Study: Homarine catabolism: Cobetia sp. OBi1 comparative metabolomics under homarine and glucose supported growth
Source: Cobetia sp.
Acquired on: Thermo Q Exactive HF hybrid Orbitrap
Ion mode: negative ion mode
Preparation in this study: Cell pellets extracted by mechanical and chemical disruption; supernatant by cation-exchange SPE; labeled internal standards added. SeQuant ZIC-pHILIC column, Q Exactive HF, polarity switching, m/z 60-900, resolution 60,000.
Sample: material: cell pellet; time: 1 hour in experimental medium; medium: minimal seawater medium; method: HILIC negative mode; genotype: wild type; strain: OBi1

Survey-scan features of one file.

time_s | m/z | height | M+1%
230 | 135.030 | 3.9e4 | -
230 | 152.046 | 3.8e4 | -
230 | 120.019 | 3.6e4 | -
230 | 176.082 | 3.1e4 | -
231 | 115.020 | 1.7e5 | -
231 | 312.899 | 3.3e4 | -
232 | 336.899 | 6.0e4 | -
232 | 242.052 | 4.8e4 | -
232 | 277.145 | 3.4e4 | -
233 | 92.032 | 4.3e4 | -
233 | 152.034 | 3.0e4 | -
235 | 170.996 | 5.9e4 | -
235 | 113.031 | 4.1e4 | -
235 | 248.582 | 3.7e4 | -
235 | 157.086 | 3.4e4 | -
236 | 61.001 | 2.0e5 | -
236 | 173.082 | 7.5e4 | -
236 | 212.134 | 3.7e4 | -
237 | 91.039 | 3.2e4 | -
238 | 101.023 | 1.6e5 | -
238 | 210.931 | 3.0e4 | -
239 | 362.999 | 3.8e4 | -
239 | 198.954 | 3.3e4 | -
241 | 127.050 | 4.0e4 | -
242 | 133.051 | 3.0e5 | -
242 | 136.051 | 2.9e5 | -
242 | 121.051 | 2.7e5 | -
242 | 105.045 | 2.6e5 | -
242 | 130.040 | 2.5e5 | -
242 | 68.013 | 2.5e5 | -
242 | 163.062 | 2.3e5 | -
242 | 111.055 | 2.3e5 | -
242 | 118.040 | 2.2e5 | -
242 | 123.055 | 2.1e5 | -
242 | 148.051 | 2.1e5 | -
242 | 150.066 | 2.0e5 | -
242 | 110.035 | 1.9e5 | -
242 | 131.035 | 1.9e5 | -
242 | 81.045 | 1.8e5 | -
242 | 159.067 | 1.8e5 | -
